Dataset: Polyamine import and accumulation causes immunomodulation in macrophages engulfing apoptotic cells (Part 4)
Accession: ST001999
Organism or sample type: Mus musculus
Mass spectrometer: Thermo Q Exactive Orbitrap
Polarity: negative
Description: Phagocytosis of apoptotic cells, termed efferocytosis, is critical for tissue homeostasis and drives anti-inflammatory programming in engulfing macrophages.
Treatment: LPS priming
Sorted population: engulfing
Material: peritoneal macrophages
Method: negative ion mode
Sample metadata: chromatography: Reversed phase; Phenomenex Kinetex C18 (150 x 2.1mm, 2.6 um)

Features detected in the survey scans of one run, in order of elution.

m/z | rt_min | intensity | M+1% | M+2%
100.963 | 0.97 | 2.2e4 | - | -
141.021 | 0.98 | 4.4e4 | - | -
112.989 | 0.98 | 3.9e4 | - | -
181.975 | 0.98 | 1.0e4 | - | -
126.996 | 0.99 | 3.7e4 | - | -
292.882 | 0.99 | 1.2e4 | - | -
185.154 | 0.99 | 9.2e3 | - | -
244.897 | 1.00 | 2.0e4 | - | -
278.905 | 1.00 | 1.6e4 | - | -
144.945 | 1.00 | 1.3e4 | - | -
348.907 | 1.00 | 1.0e4 | - | -
324.914 | 1.00 | 4.8e4 | - | -
238.931 | 1.00 | 4.5e4 | - | -
344.895 | 1.00 | 4.5e4 | - | -
274.916 | 1.00 | 2.5e4 | - | -
346.911 | 1.00 | 1.9e4 | - | -
230.947 | 1.00 | 1.9e4 | - | -
182.922 | 1.00 | 1.4e4 | - | -
346.892 | 1.00 | 1.2e4 | - | -
287.940 | 1.00 | 1.2e4 | - | -
518.847 | 1.00 | 1.1e4 | - | -
396.912 | 1.00 | 9.9e3 | - | -
258.942 | 1.01 | 1.2e5 | - | -
276.908 | 1.01 | 6.4e4 | - | -
232.944 | 1.01 | 5.7e4 | - | -
210.917 | 1.01 | 2.6e4 | - | -
280.921 | 1.01 | 2.4e4 | - | -
219.952 | 1.01 | 1.8e4 | - | -
390.901 | 1.01 | 1.8e4 | - | -
222.936 | 1.01 | 1.8e4 | - | -
224.894 | 1.01 | 1.2e4 | - | -
342.872 | 1.01 | 1.2e4 | - | -
312.885 | 1.01 | 1.1e4 | - | -
220.954 | 1.01 | 1.1e4 | - | -
250.910 | 1.01 | 9.9e3 | - | -
186.928 | 1.01 | 9.6e3 | - | -
142.086 | 1.01 | 8.6e3 | - | -
208.920 | 1.02 | 8.8e4 | - | -
154.927 | 1.02 | 4.2e4 | - | -
306.918 | 1.02 | 2.5e4 | - | -
382.873 | 1.02 | 1.2e4 | - | -
212.933 | 1.02 | 1.1e4 | - | -
360.870 | 1.02 | 1.1e4 | - | -
248.913 | 1.02 | 3.2e4 | - | -
94.924 | 1.02 | 2.9e4 | - | -
100.998 | 1.02 | 1.2e4 | - | -
289.956 | 1.03 | 9.3e3 | - | -
183.026 | 1.04 | 1.2e4 | - | -
141.022 | 1.04 | 2.1e4 | - | -
120.995 | 1.05 | 8.0e3 | - | -
74.960 | 1.06 | 5.7e4 | - | -
251.078 | 1.06 | 1.6e4 | - | -
136.961 | 1.06 | 1.4e4 | - | -
137.046 | 1.06 | 9.8e3 | - | -
266.879 | 1.06 | 8.6e3 | - | -
118.925 | 1.07 | 5.9e4 | - | -
92.926 | 1.07 | 4.6e4 | - | -
142.948 | 1.07 | 4.4e4 | - | -
176.983 | 1.07 | 4.3e4 | - | -
112.980 | 1.07 | 3.2e4 | - | -
118.950 | 1.07 | 3.0e4 | - | -
126.996 | 1.07 | 3.0e4 | - | -
226.931 | 1.07 | 2.2e4 | - | -
230.955 | 1.07 | 2.0e4 | - | -
114.935 | 1.07 | 1.9e4 | - | -
274.885 | 1.07 | 1.9e4 | - | -
116.932 | 1.07 | 1.3e4 | - | -
108.027 | 1.07 | 1.0e4 | - | -
143.034 | 1.07 | 1.0e4 | - | -
414.899 | 1.07 | 7.4e3 | - | -
155.000 | 1.07 | 1.0e5 | - | -
160.891 | 1.07 | 4.9e4 | - | -
76.957 | 1.07 | 2.5e4 | - | -
187.991 | 1.07 | 1.5e4 | - | -
156.924 | 1.07 | 1.5e4 | - | -
198.891 | 1.07 | 1.3e4 | - | -
116.933 | 1.07 | 1.3e4 | - | -
410.890 | 1.07 | 1.1e4 | - | -
141.023 | 1.07 | 1.1e4 | - | -
104.034 | 1.07 | 8.5e3 | - | -
182.056 | 1.07 | 8.5e3 | - | -
149.034 | 1.07 | 8.3e3 | - | -
182.988 | 1.08 | 2.0e4 | - | -
152.938 | 1.08 | 1.9e4 | - | -
176.935 | 1.09 | 1.1e4 | - | -
186.938 | 1.10 | 4.9e4 | - | -
112.980 | 1.10 | 3.4e4 | - | -
187.009 | 1.10 | 7.9e3 | - | -
158.892 | 1.10 | 2.6e4 | - | -
296.919 | 1.10 | 1.9e4 | - | -
170.081 | 1.10 | 1.0e4 | - | -
75.026 | 1.10 | 9.2e3 | - | -
154.973 | 1.11 | 9.2e3 | - | -
103.017 | 1.12 | 8.6e3 | - | -
174.886 | 1.13 | 1.3e4 | - | -
244.971 | 1.13 | 9.1e3 | - | -
129.037 | 1.13 | 8.3e3 | - | -
126.904 | 1.13 | 2.6e4 | - | -
158.943 | 1.13 | 1.5e4 | - | -
144.055 | 1.13 | 7.8e3 | - | -
180.925 | 1.14 | 4.1e4 | - | -
83.000 | 1.14 | 1.8e4 | - | -
220.953 | 1.14 | 7.3e3 | - | -
206.897 | 1.15 | 4.6e4 | - | -
256.926 | 1.15 | 4.3e4 | - | -
286.890 | 1.15 | 7.3e3 | - | -
221.968 | 1.15 | 6.7e3 | - | -
162.967 | 1.15 | 1.8e5 | - | -
158.125 | 1.15 | 8.3e3 | - | -
342.872 | 1.15 | 7.5e3 | - | -
164.894 | 1.16 | 2.6e4 | - | -
116.923 | 1.16 | 1.7e4 | - | -
109.998 | 1.16 | 7.9e3 | - | -
168.972 | 1.17 | 2.5e4 | - | -
100.998 | 1.17 | 1.9e4 | - | -
219.175 | 1.17 | 8.6e3 | - | -
196.868 | 1.18 | 9.9e3 | - | -
143.990 | 1.18 | 7.8e3 | - | -
296.951 | 1.18 | 6.4e3 | - | -
163.966 | 1.18 | 9.7e3 | - | -
136.039 | 1.18 | 7.9e3 | - | -
143.053 | 1.18 | 6.7e3 | - | -
143.034 | 1.19 | 9.6e3 | - | -
156.029 | 1.19 | 8.6e3 | - | -
104.034 | 1.19 | 8.1e3 | - | -
270.942 | 1.19 | 8.1e3 | - | -
100.932 | 1.19 | 8.1e3 | - | -
220.913 | 1.19 | 7.6e3 | - | -
96.027 | 1.19 | 7.1e3 | - | -
102.026 | 1.19 | 6.7e3 | - | -
117.037 | 1.19 | 6.4e3 | - | -
100.022 | 1.20 | 9.7e3 | - | -
121.003 | 1.20 | 7.9e3 | - | -
220.918 | 1.21 | 7.2e3 | - | -
116.923 | 1.21 | 1.8e4 | - | -
131.000 | 1.21 | 7.2e3 | - | -
101.974 | 1.21 | 7.1e3 | - | -
88.047 | 1.21 | 6.9e3 | - | -
246.890 | 1.23 | 1.1e4 | - | -
294.903 | 1.23 | 8.5e3 | - | -
102.063 | 1.23 | 8.2e3 | - | -
129.969 | 1.24 | 7.3e3 | - | -
103.017 | 1.24 | 8.8e3 | - | -
124.058 | 1.25 | 7.8e3 | - | -
159.040 | 1.25 | 7.7e3 | - | -
164.070 | 1.26 | 4.2e4 | - | -
244.970 | 1.26 | 7.3e3 | - | -
73.015 | 1.27 | 6.3e4 | - | -
188.938 | 1.27 | 2.3e4 | - | -
144.974 | 1.27 | 1.5e4 | - | -
76.011 | 1.27 | 7.5e3 | - | -
83.043 | 1.27 | 7.3e3 | - | -
151.039 | 1.27 | 6.4e3 | - | -
138.018 | 1.27 | 1.5e4 | - | -
118.028 | 1.27 | 6.0e3 | - | -
162.959 | 1.28 | 7.5e4 | - | -
118.925 | 1.28 | 5.9e4 | - | -
116.923 | 1.28 | 1.9e4 | - | -
95.979 | 1.28 | 1.4e4 | - | -
116.931 | 1.28 | 1.4e4 | - | -
159.101 | 1.28 | 7.4e3 | - | -
96.959 | 1.29 | 5.5e4 | - | -
174.946 | 1.29 | 1.3e4 | - | -
158.006 | 1.29 | 8.3e3 | - | -
150.961 | 1.30 | 2.7e4 | - | -
220.913 | 1.30 | 9.3e3 | - | -
224.915 | 1.30 | 8.3e3 | - | -
85.984 | 1.30 | 7.6e3 | - | -
90.026 | 1.30 | 6.9e3 | - | -
158.977 | 1.30 | 6.9e3 | - | -
108.027 | 1.30 | 6.8e3 | - | -
177.967 | 1.30 | 6.5e3 | - | -
192.077 | 1.30 | 6.4e3 | - | -
228.931 | 1.31 | 2.8e4 | - | -
116.931 | 1.31 | 1.5e4 | - | -
246.897 | 1.31 | 1.1e4 | - | -
244.874 | 1.31 | 1.0e4 | - | -
103.017 | 1.31 | 9.7e3 | - | -
164.963 | 1.31 | 9.7e3 | - | -
197.962 | 1.31 | 5.9e3 | - | -
186.112 | 1.32 | 1.9e4 | - | -
145.050 | 1.32 | 1.3e4 | - | -
130.013 | 1.32 | 7.3e3 | - | -
112.988 | 1.33 | 2.0e4 | - | -
144.029 | 1.34 | 1.1e4 | - | -
116.923 | 1.34 | 1.8e4 | - | -
115.000 | 1.35 | 1.4e4 | - | -
148.039 | 1.35 | 5.7e3 | - | -
164.977 | 1.36 | 8.5e3 | - | -
88.047 | 1.36 | 7.1e3 | - | -
96.027 | 1.36 | 5.8e3 | - | -
100.984 | 1.37 | 1.0e5 | - | -
162.892 | 1.37 | 6.5e4 | - | -
159.893 | 1.37 | 4.3e4 | - | -
166.956 | 1.37 | 9.6e3 | - | -
124.058 | 1.37 | 8.8e3 | - | -
158.006 | 1.37 | 8.0e3 | - | -
282.936 | 1.37 | 7.1e3 | - | -
101.982 | 1.37 | 5.3e3 | - | -
184.949 | 1.37 | 2.9e4 | - | -
